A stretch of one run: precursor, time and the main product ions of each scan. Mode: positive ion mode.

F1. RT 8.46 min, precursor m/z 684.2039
123.0152 [97],
149.0211 [80],
167.0328 [81],
221.0683 [88],
225.0265 [133],
239.0783 [248],
299.0509 [202],
341.0083 [112],
343.0046 [84],
355.0621 [284],
359.0219 [263],
360.0217 [149],
361.0180 [99],
374.2614 [138],
429.0813 [243],
430.0825 [100],
681.5644 [999],
682.5681 [379]

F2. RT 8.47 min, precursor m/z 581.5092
123.0161 [31],
137.0347 [22],
159.0946 [25],
246.1343 [104],
279.0996 [31],
287.1495 [37],
310.3384 [21],
508.2780 [23],
535.2723 [22],
536.2712 [130],
537.2924 [34],
551.4456 [36],
552.4387 [21],
578.3234 [124],
578.5621 [55],
579.3164 [64],
579.4952 [644],
581.5083 [999]

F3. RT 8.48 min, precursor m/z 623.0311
393.9594 [68],
455.9771 [70],
475.9880 [79],
477.9835 [150],
540.0045 [446],
541.0032 [42],
558.0169 [125],
623.0316 [999]

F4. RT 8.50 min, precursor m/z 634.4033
158.9420 [80],
191.0880 [46],
210.1281 [143],
225.0568 [103],
239.0733 [420],
283.2486 [93],
309.1214 [44],
333.2339 [49],
352.1641 [587],
353.1635 [84],
365.1890 [51],
479.2682 [217],
480.2757 [71],
631.6018 [74],
632.3806 [64],
632.5775 [79],
634.4050 [999]

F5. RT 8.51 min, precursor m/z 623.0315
393.9598 [61],
413.9696 [41],
415.9647 [57],
455.9826 [65],
475.9876 [45],
477.9865 [176],
540.0037 [387],
541.0016 [46],
558.0142 [130],
621.3989 [48],
623.0312 [999]

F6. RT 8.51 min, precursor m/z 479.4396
105.0402 [56],
237.0939 [81],
364.3134 [68],
477.2397 [45],
477.3061 [44],
479.4393 [999]

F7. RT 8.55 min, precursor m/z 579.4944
105.0411 [37],
195.1035 [35],
246.1347 [64],
291.1462 [19],
433.2034 [18],
435.2471 [35],
447.2139 [24],
507.2746 [36],
535.2687 [211],
536.2724 [107],
537.2907 [22],
551.4412 [20],
576.4235 [19],
576.5505 [108],
577.3172 [404],
577.5511 [97],
579.4960 [999]

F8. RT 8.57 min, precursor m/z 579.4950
105.0392 [22],
193.0638 [16],
195.1040 [39],
246.1328 [49],
287.1491 [20],
293.1241 [17],
435.2500 [19],
436.2560 [13],
534.2515 [20],
535.2673 [180],
536.2683 [82],
549.3198 [18],
576.3699 [15],
576.5495 [99],
577.3184 [250],
577.4686 [25],
577.5538 [52],
579.4948 [999]

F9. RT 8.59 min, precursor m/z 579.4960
114.1022 [14],
179.0468 [18],
246.1318 [21],
273.1403 [12],
287.1479 [12],
461.2338 [15],
535.2664 [176],
536.2681 [38],
576.5451 [64],
577.3177 [275],
577.4606 [18],
577.5536 [65],
579.4951 [999]

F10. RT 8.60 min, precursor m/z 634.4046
90.9450 [60],
156.1142 [70],
210.1314 [224],
211.1397 [88],
225.0569 [242],
239.0735 [549],
240.0763 [80],
283.2492 [102],
352.1635 [791],
353.1644 [148],
479.2684 [326],
480.2703 [129],
631.5232 [104],
631.6052 [83],
632.3934 [64],
632.4954 [65],
632.5811 [144],
634.4042 [999]

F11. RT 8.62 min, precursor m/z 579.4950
181.0625 [18],
246.1360 [29],
279.1394 [14],
286.1490 [16],
341.1559 [13],
507.2716 [19],
535.2703 [167],
536.2696 [90],
537.2865 [15],
551.4602 [19],
576.5452 [90],
577.3165 [314],
577.5580 [52],
579.4949 [999]

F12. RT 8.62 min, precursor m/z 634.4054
124.9963 [48],
210.1297 [95],
225.0564 [99],
232.1117 [77],
239.0736 [365],
283.2491 [46],
352.1628 [610],
353.1687 [55],
479.2645 [203],
480.2698 [87],
631.5308 [105],
631.6079 [58],
632.3835 [50],
632.5096 [46],
632.5869 [95],
634.4048 [999]

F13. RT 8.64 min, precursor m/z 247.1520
107.0332 [85],
124.0609 [999],
125.0633 [104],
148.0640 [208],
149.0683 [34],
165.0922 [134]

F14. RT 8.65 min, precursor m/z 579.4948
223.0822 [14],
246.1347 [22],
447.2203 [14],
507.2615 [17],
517.2585 [16],
534.2527 [24],
535.2650 [174],
536.2706 [56],
576.5541 [85],
577.3156 [214],
577.5493 [89],
579.4947 [999]

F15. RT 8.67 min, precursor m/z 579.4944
105.0407 [17],
246.1326 [25],
251.1065 [16],
275.0679 [17],
309.1572 [15],
435.2461 [21],
534.2511 [18],
535.2672 [202],
536.2722 [59],
537.2681 [24],
549.3195 [17],
551.4527 [17],
576.3114 [18],
576.4302 [18],
576.5501 [151],
577.3154 [267],
577.5562 [67],
579.4967 [999]

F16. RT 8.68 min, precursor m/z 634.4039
165.0313 [62],
210.1299 [218],
225.0595 [199],
232.1199 [73],
239.0728 [478],
250.1238 [77],
283.2532 [100],
352.1659 [859],
353.1664 [95],
479.2686 [290],
480.2701 [129],
593.2784 [89],
631.5292 [167],
631.6105 [70],
632.3921 [70],
632.5707 [145],
632.6125 [237],
634.4055 [999]

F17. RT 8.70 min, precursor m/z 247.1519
83.0303 [31],
107.0322 [73],
124.0608 [999],
125.0647 [89],
148.0635 [209],
149.0627 [31],
165.0925 [152]

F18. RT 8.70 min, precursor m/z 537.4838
145.0740 [26],
147.0922 [35],
183.0965 [43],
193.0651 [25],
197.0600 [22],
353.1488 [22],
354.8090 [20],
534.2759 [29],
534.5057 [42],
535.2768 [41],
535.3248 [34],
535.4635 [45],
537.4829 [999]

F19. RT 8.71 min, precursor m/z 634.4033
180.0819 [47],
210.1302 [105],
225.0568 [266],
226.9379 [60],
232.1152 [65],
239.0735 [350],
283.2500 [130],
352.1652 [498],
353.1682 [77],
365.1939 [51],
460.2244 [60],
479.2653 [310],
480.2761 [87],
631.4682 [48],
631.5410 [89],
632.5632 [116],
632.6045 [112],
634.4022 [999]

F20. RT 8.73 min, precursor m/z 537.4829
95.0562 [31],
107.0585 [35],
119.0622 [24],
133.0758 [28],
171.0909 [27],
318.7886 [30],
400.2613 [26],
534.4977 [77],
535.2601 [43],
535.3267 [43],
535.4636 [60],
535.4945 [56],
537.4830 [999]

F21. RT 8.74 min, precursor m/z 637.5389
210.1332 [57],
225.0563 [54],
232.1181 [28],
239.0732 [212],
240.0789 [42],
352.1640 [259],
353.1660 [28],
354.1717 [26],
479.2648 [106],
480.2813 [36],
634.4054 [256],
634.5891 [36],
635.1553 [29],
635.3239 [83],
635.4070 [220],
635.5493 [31],
635.6177 [24],
637.5381 [999]

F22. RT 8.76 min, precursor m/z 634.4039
210.1307 [116],
225.0562 [254],
239.0733 [759],
283.2535 [183],
311.2882 [74],
352.1651 [834],
353.1678 [126],
354.1769 [61],
479.2694 [292],
480.2721 [108],
631.4352 [59],
631.5233 [126],
631.5849 [62],
632.5427 [112],
632.5983 [141],
634.4037 [999]

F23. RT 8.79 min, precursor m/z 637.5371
158.9462 [21],
210.1298 [61],
225.0569 [59],
232.1144 [17],
239.0738 [126],
352.1637 [138],
353.1733 [40],
405.1852 [17],
479.2696 [51],
480.2743 [29],
521.2595 [17],
634.4052 [195],
634.5903 [24],
635.3163 [24],
635.4067 [109],
635.5739 [21],
637.5388 [999]

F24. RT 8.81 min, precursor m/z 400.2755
123.0154 [18],
400.2759 [999]

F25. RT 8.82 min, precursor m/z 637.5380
210.1292 [55],
211.1368 [24],
225.0561 [51],
232.1136 [25],
237.0958 [21],
239.0737 [97],
283.2501 [23],
352.1632 [217],
353.1660 [42],
479.2672 [109],
480.2628 [21],
634.4051 [249],
634.4880 [21],
634.5527 [23],
634.6274 [23],
635.4033 [158],
635.5872 [21],
637.5394 [999]

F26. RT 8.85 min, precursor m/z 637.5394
124.9931 [26],
210.1322 [24],
225.0563 [64],
232.1087 [31],
239.0734 [115],
283.2557 [38],
352.1655 [208],
353.1669 [46],
354.1757 [25],
479.2666 [67],
480.2687 [30],
634.4067 [244],
634.5808 [25],
635.3354 [31],
635.4005 [147],
635.5565 [28],
635.6015 [43],
637.5394 [999]

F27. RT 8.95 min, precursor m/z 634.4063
210.1305 [240],
225.0575 [222],
226.9330 [63],
232.1140 [187],
239.0739 [366],
352.1634 [699],
353.1643 [172],
479.2704 [296],
480.2834 [59],
631.5611 [95],
632.5664 [105],
632.6124 [132],
634.4061 [999]

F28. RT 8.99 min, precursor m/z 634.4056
124.9951 [56],
210.1315 [129],
225.0569 [154],
232.1143 [71],
239.0741 [382],
352.1653 [618],
353.1710 [130],
479.2715 [253],
480.2795 [58],
593.2676 [66],
631.3756 [58],
631.4818 [65],
631.6051 [55],
632.4887 [60],
632.6085 [116],
634.4029 [999]

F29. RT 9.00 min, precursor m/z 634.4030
210.1301 [159],
211.1342 [86],
225.0576 [247],
232.1147 [54],
239.0745 [346],
252.2138 [92],
323.1453 [58],
352.1643 [482],
353.1695 [77],
365.2047 [62],
479.2706 [240],
631.4435 [102],
631.5554 [100],
632.3404 [63],
632.5290 [56],
632.6006 [175],
634.4041 [999]

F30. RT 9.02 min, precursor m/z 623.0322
269.9249 [58],
287.9339 [58],
289.9314 [101],
331.9444 [150],
351.9504 [145],
353.9459 [58],
393.9642 [262],
413.9716 [107],
415.9666 [128],
455.9832 [214],
457.9747 [69],
475.9886 [227],
477.9854 [403],
540.0049 [999],
541.0045 [114],
558.0156 [323],
620.5287 [62],
623.0300 [981]

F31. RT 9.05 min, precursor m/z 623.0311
289.9319 [62],
291.9253 [64],
331.9456 [91],
349.9545 [45],
351.9504 [48],
373.9593 [48],
393.9645 [220],
413.9700 [110],
415.9662 [161],
455.9832 [201],
475.9889 [216],
477.9845 [389],
478.9879 [48],
540.0033 [920],
541.0078 [99],
558.0153 [338],
620.5792 [47],
623.0319 [999]

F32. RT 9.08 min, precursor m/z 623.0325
125.9649 [42],
269.9223 [42],
289.9317 [81],
331.9443 [122],
333.9427 [43],
351.9514 [68],
353.9467 [70],
393.9638 [169],
413.9719 [149],
415.9678 [73],
455.9824 [235],
457.9814 [66],
475.9897 [204],
477.9869 [308],
540.0029 [944],
541.0137 [62],
558.0140 [305],
623.0321 [999]

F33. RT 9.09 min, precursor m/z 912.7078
262.1278 [62],
352.1628 [25],
376.2006 [44],
377.2343 [18],
489.2924 [45],
616.3956 [61],
617.3969 [40],
630.4670 [20],
672.5114 [18],
785.6022 [18],
912.7058 [999]

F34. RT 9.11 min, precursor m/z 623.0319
204.9555 [42],
289.9327 [55],
291.9260 [54],
331.9465 [92],
333.9373 [41],
351.9500 [71],
393.9653 [194],
395.9592 [50],
413.9705 [141],
415.9682 [122],
455.9836 [148],
457.9773 [64],
475.9902 [153],
477.9860 [361],
540.0036 [918],
541.0104 [116],
558.0143 [289],
623.0307 [999]

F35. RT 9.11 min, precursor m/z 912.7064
262.1269 [82],
352.1641 [13],
353.1640 [12],
376.1996 [27],
377.2105 [13],
489.2899 [41],
490.2933 [16],
558.4501 [21],
616.3931 [51],
617.4042 [27],
618.4014 [16],
672.5084 [21],
673.5036 [15],
785.5986 [13],
786.5917 [13],
910.5587 [13],
910.6716 [15],
912.7066 [999]

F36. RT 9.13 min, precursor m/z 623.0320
289.9307 [86],
292.9136 [53],
331.9456 [94],
351.9504 [86],
353.9475 [53],
373.9549 [70],
393.9640 [247],
413.9691 [107],
415.9666 [144],
455.9823 [205],
457.9786 [78],
475.9895 [231],
477.9856 [408],
540.0041 [999],
541.0082 [115],
558.0137 [321],
559.0123 [51],
623.0305 [892]

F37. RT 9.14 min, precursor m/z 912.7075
262.1272 [63],
310.1508 [13],
352.1626 [12],
376.2000 [46],
479.2832 [10],
489.2917 [46],
490.2895 [11],
558.4515 [21],
616.3940 [66],
617.3981 [22],
618.3970 [8],
672.5140 [17],
785.6204 [24],
786.6084 [9],
912.7070 [999]

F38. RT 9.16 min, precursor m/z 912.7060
210.1303 [10],
262.1274 [55],
263.1285 [13],
352.1658 [16],
376.2009 [21],
377.2055 [9],
474.2816 [9],
479.2705 [13],
489.2842 [41],
490.2948 [11],
558.4471 [8],
616.3929 [30],
617.4009 [15],
672.5179 [20],
758.5750 [13],
785.6121 [20],
786.6271 [11],
912.7067 [999]

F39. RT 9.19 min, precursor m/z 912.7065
158.9432 [10],
210.1316 [13],
262.1264 [39],
263.1296 [14],
376.2020 [29],
474.2917 [12],
479.2673 [18],
489.2944 [47],
490.2920 [12],
558.4489 [16],
616.3956 [52],
617.3946 [15],
672.5222 [18],
673.5178 [10],
785.6030 [18],
786.6310 [16],
909.5441 [12],
912.7061 [999]

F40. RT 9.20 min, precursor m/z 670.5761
195.0862 [30],
196.9730 [80],
226.9357 [49],
283.2531 [109],
290.2312 [35],
311.2820 [69],
374.2587 [560],
375.2645 [121],
667.5732 [102],
668.5759 [72],
668.6245 [87],
670.5765 [999]

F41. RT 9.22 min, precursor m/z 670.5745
80.9149 [34],
196.9769 [36],
290.2314 [39],
311.2855 [40],
374.2584 [446],
375.2630 [140],
585.5632 [33],
667.4101 [25],
667.5600 [50],
667.6205 [32],
668.5602 [124],
668.6227 [37],
670.5748 [999]

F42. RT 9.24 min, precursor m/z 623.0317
289.9320 [60],
290.9146 [49],
329.9511 [52],
331.9429 [89],
351.9492 [70],
373.9568 [42],
393.9637 [233],
413.9707 [118],
415.9671 [113],
455.9826 [190],
457.9807 [69],
475.9894 [188],
477.9853 [333],
478.9870 [43],
540.0040 [846],
541.0072 [113],
558.0147 [318],
623.0322 [999]

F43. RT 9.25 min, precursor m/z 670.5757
120.0144 [35],
158.9431 [43],
196.9744 [40],
251.1150 [25],
283.2513 [45],
290.2294 [25],
311.2825 [33],
312.2861 [27],
374.2585 [460],
375.2661 [152],
667.5723 [86],
668.5627 [96],
668.7227 [25],
670.5767 [999]

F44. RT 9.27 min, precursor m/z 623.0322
125.9660 [41],
269.9235 [51],
287.9339 [51],
289.9307 [65],
331.9439 [112],
351.9507 [82],
353.9467 [41],
393.9631 [187],
413.9728 [110],
415.9667 [125],
455.9826 [229],
457.9783 [59],
475.9901 [195],
477.9851 [373],
540.0038 [894],
541.0055 [102],
558.0148 [288],
623.0317 [999]

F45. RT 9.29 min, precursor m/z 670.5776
196.9738 [62],
290.2334 [38],
311.2822 [34],
374.2602 [441],
375.2600 [149],
667.5943 [71],
668.5754 [59],
668.6155 [56],
670.5774 [999]

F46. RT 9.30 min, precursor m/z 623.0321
269.9231 [44],
289.9310 [67],
290.9157 [39],
291.9272 [46],
331.9434 [113],
351.9517 [108],
373.9579 [42],
393.9640 [217],
413.9710 [138],
415.9668 [133],
455.9830 [210],
457.9789 [62],
475.9897 [240],
477.9847 [389],
540.0043 [939],
541.0074 [100],
558.0148 [316],
623.0312 [999]

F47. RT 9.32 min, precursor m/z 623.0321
125.9654 [47],
269.9223 [39],
289.9307 [73],
290.9143 [40],
331.9441 [111],
351.9512 [72],
393.9636 [182],
413.9713 [141],
415.9672 [132],
455.9817 [171],
457.9790 [45],
475.9903 [198],
477.9855 [346],
478.9829 [39],
540.0036 [850],
541.0065 [95],
558.0159 [255],
623.0320 [999]

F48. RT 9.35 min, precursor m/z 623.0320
269.9242 [43],
289.9308 [77],
290.9167 [44],
331.9448 [101],
351.9514 [76],
353.9462 [52],
373.9569 [44],
393.9636 [224],
413.9714 [129],
415.9668 [132],
455.9828 [180],
457.9806 [62],
475.9900 [202],
477.9853 [325],
540.0037 [915],
541.0076 [91],
558.0154 [303],
623.0320 [999]

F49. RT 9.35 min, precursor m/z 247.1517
83.0274 [31],
107.0332 [71],
124.0608 [999],
125.0636 [48],
148.0634 [237],
165.0912 [116]

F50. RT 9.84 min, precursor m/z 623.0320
269.9236 [48],
289.9310 [60],
331.9446 [109],
351.9517 [74],
353.9472 [41],
373.9572 [42],
393.9633 [196],
413.9710 [131],
415.9674 [122],
455.9830 [171],
457.9796 [62],
475.9894 [204],
477.9861 [341],
478.9837 [39],
540.0042 [912],
541.0073 [116],
558.0151 [285],
623.0319 [999]

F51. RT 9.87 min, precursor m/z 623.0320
269.9235 [39],
289.9313 [58],
290.9147 [36],
331.9436 [110],
351.9507 [73],
353.9467 [46],
373.9561 [43],
393.9635 [199],
413.9707 [126],
415.9666 [117],
455.9829 [173],
457.9778 [52],
475.9895 [204],
477.9849 [348],
540.0036 [873],
541.0071 [101],
558.0150 [303],
623.0316 [999]

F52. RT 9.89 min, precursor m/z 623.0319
125.9654 [38],
289.9301 [65],
290.9153 [40],
331.9438 [100],
351.9509 [70],
353.9461 [38],
393.9632 [188],
413.9710 [133],
415.9648 [113],
455.9836 [170],
457.9786 [50],
475.9903 [189],
477.9854 [330],
478.9834 [39],
540.0041 [874],
541.0063 [107],
558.0148 [301],
623.0314 [999]

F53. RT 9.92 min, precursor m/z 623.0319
269.9242 [39],
287.9348 [39],
289.9314 [68],
291.9268 [41],
331.9448 [118],
351.9513 [78],
353.9471 [43],
393.9640 [201],
413.9708 [137],
415.9662 [120],
455.9828 [175],
457.9785 [56],
475.9895 [200],
477.9855 [342],
540.0042 [909],
541.0071 [96],
558.0156 [306],
623.0317 [999]

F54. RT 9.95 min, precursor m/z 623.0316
269.9229 [49],
289.9307 [80],
290.9142 [46],
331.9436 [119],
333.9388 [47],
351.9512 [83],
373.9571 [47],
393.9640 [233],
413.9712 [136],
415.9664 [134],
455.9826 [200],
457.9792 [62],
475.9906 [207],
477.9856 [390],
540.0045 [938],
541.0056 [100],
558.0152 [305],
623.0316 [999]

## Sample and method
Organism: Moorena bouillonii
Mass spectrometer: impact HD
Sample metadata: material: cyanobacterial biomass; shrimp association: shrimp; setting: American Samoa; extract: dichloromethane-methanol (2:1); latitude and longitude as deposited: 14.28 S, 170.72 W
Project: Moorena bouillonii extracts
MassIVE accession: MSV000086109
